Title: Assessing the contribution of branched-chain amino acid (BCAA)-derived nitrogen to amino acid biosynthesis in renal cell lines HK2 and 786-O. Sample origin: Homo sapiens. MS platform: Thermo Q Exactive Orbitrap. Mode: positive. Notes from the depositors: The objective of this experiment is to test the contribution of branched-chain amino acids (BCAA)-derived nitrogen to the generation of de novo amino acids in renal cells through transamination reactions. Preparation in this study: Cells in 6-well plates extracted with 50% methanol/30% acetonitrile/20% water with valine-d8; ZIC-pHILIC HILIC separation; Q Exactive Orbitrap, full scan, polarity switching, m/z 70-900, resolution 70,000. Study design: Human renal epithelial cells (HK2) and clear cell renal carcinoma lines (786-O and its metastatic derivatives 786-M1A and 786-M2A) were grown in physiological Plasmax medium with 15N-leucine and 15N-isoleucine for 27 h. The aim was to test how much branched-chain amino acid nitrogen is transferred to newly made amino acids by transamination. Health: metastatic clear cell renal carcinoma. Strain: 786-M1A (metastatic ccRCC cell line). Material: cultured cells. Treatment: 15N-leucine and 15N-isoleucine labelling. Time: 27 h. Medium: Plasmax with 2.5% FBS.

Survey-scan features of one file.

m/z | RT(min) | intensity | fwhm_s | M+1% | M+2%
273.167 | 10.86 | 1.1e5 | 14 | - | -
252.137 | 10.86 | 1.1e5 | 10 | - | -
125.107 | 10.88 | 2.2e5 | 28 | - | -
415.045 | 10.88 | 1.1e5 | 8 | - | -
367.120 | 10.88 | 9.9e4 | 9 | - | -
333.176 | 10.90 | 3.9e5 | 10 | - | -
212.065 | 10.90 | 2.7e5 | 22 | - | -
423.182 | 10.90 | 2.3e5 | 19 | - | -
322.153 | 10.90 | 1.6e5 | 23 | - | -
164.091 | 10.90 | 1.3e5 | 13 | - | -
138.066 | 10.90 | 1.2e5 | 9 | - | -
143.081 | 10.90 | 1.1e5 | 9 | - | -
414.196 | 10.90 | 9.4e4 | 14 | - | -
157.170 | 10.92 | 8.3e5 | 18 | - | -
212.085 | 10.92 | 7.3e5 | 27 | - | -
219.097 | 10.92 | 4.8e5 | 11 | - | -
212.086 | 10.92 | 4.3e5 | 25 | - | -
89.036 | 10.92 | 3.4e5 | 11 | - | -
158.092 | 10.92 | 2.5e5 | 10 | - | -
176.113 | 10.92 | 2.2e5 | 10 | - | -
117.031 | 10.92 | 2.2e5 | 8 | - | -
212.128 | 10.92 | 1.9e5 | 19 | - | -
257.149 | 10.92 | 1.8e5 | 10 | - | -
237.911 | 10.92 | 1.8e5 | 67 | - | -
220.094 | 10.92 | 1.7e5 | 5 | - | -
432.067 | 10.92 | 1.3e5 | 14 | - | -
242.076 | 10.92 | 1.3e5 | 6 | - | -
103.086 | 10.92 | 1.2e5 | 90 | - | -
369.024 | 10.92 | 1.1e5 | 11 | - | -
178.008 | 10.94 | 9.0e5 | 14 | - | -
387.190 | 10.94 | 8.9e5 | 10 | 16 | -
116.034 | 10.94 | 5.4e5 | 11 | - | -
212.106 | 10.94 | 4.9e5 | 25 | - | -
114.055 | 10.94 | 4.7e5 | 13 | - | -
157.061 | 10.94 | 2.7e5 | 8 | - | -
160.073 | 10.94 | 2.7e5 | 10 | - | -
212.109 | 10.94 | 2.2e5 | 16 | - | -
166.097 | 10.94 | 1.8e5 | 45 | - | -
156.026 | 10.94 | 1.5e5 | 8 | - | -
246.079 | 10.94 | 1.4e5 | 54 | - | -
212.078 | 10.94 | 1.3e5 | 18 | - | -
401.194 | 10.94 | 1.1e5 | 16 | - | -
228.122 | 10.94 | 1.1e5 | 19 | - | -
245.185 | 10.94 | 9.1e4 | 8 | - | -
162.076 | 10.97 | 1.0e6 | 11 | - | -
133.097 | 10.97 | 4.2e5 | 10 | - | -
141.066 | 10.97 | 2.2e5 | 9 | - | -
175.071 | 10.97 | 2.2e5 | 13 | - | -
351.198 | 10.97 | 1.9e5 | 8 | - | -
239.148 | 10.97 | 1.7e5 | 391 | - | -
132.102 | 10.97 | 1.7e5 | 15 | - | -
360.149 | 10.97 | 1.6e5 | 19 | - | -
146.081 | 10.97 | 1.2e5 | 10 | - | -
220.066 | 10.97 | 1.1e5 | 15 | - | -
200.102 | 10.99 | 1.0e6 | 11 | - | -
177.100 | 10.99 | 6.8e5 | 10 | - | -
115.086 | 10.99 | 5.7e5 | 9 | - | -
246.110 | 10.99 | 3.6e5 | 15 | - | -
179.005 | 10.99 | 2.6e5 | 15 | - | -
130.097 | 10.99 | 2.4e5 | 11 | - | -
99.055 | 10.99 | 2.3e5 | 54 | - | -
139.050 | 10.99 | 1.9e5 | 21 | - | -
355.009 | 10.99 | 1.6e5 | 11 | - | -
254.044 | 10.99 | 1.6e5 | 9 | - | -
129.066 | 10.99 | 1.5e5 | 23 | - | -
242.157 | 10.99 | 1.5e5 | 23 | - | -
334.024 | 10.99 | 1.3e5 | 11 | - | -
356.006 | 10.99 | 1.1e5 | 6 | - | -
274.068 | 10.99 | 9.3e4 | 8 | - | -
144.065 | 11.01 | 3.0e5 | 15 | - | -
333.027 | 11.01 | 2.6e5 | 13 | - | -
391.192 | 11.01 | 2.1e5 | 11 | - | -
570.456 | 11.01 | 1.7e5 | 10 | - | -
216.056 | 11.01 | 1.1e5 | 6 | - | -
470.143 | 11.01 | 1.0e5 | 14 | - | -
131.081 | 11.01 | 9.8e4 | 9 | - | -
276.166 | 11.01 | 9.3e4 | 9 | - | -
226.107 | 11.01 | 8.7e4 | 18 | - | -
364.341 | 11.01 | 8.5e4 | 25 | - | -
373.180 | 11.03 | 2.2e5 | 11 | - | -
95.060 | 11.03 | 1.2e5 | 62 | - | -
117.102 | 11.03 | 1.1e5 | 18 | - | -
98.060 | 11.03 | 9.7e4 | 9 | - | -
277.094 | 11.03 | 9.6e4 | 16 | - | -
246.155 | 11.05 | 3.9e5 | 19 | - | -
285.118 | 11.05 | 3.7e5 | 13 | - | -
199.990 | 11.05 | 1.6e5 | 18 | - | -
199.082 | 11.05 | 1.4e5 | 11 | - | -
512.415 | 11.05 | 1.2e5 | 40 | - | -
240.170 | 11.05 | 1.2e5 | 10 | - | -
286.115 | 11.05 | 1.1e5 | 9 | - | -
391.161 | 11.05 | 1.0e5 | 11 | - | -
348.039 | 11.05 | 8.9e4 | 14 | - | -
225.123 | 11.05 | 8.9e4 | 53 | - | -
409.172 | 11.07 | 8.7e5 | 11 | 17 | -
192.032 | 11.07 | 4.2e5 | 13 | - | -
145.097 | 11.07 | 1.3e5 | 24 | - | -
117.066 | 11.07 | 1.0e5 | 15 | - | -
191.127 | 11.07 | 8.5e4 | 20 | - | -
135.101 | 11.09 | 9.1e5 | 9 | 11 | -
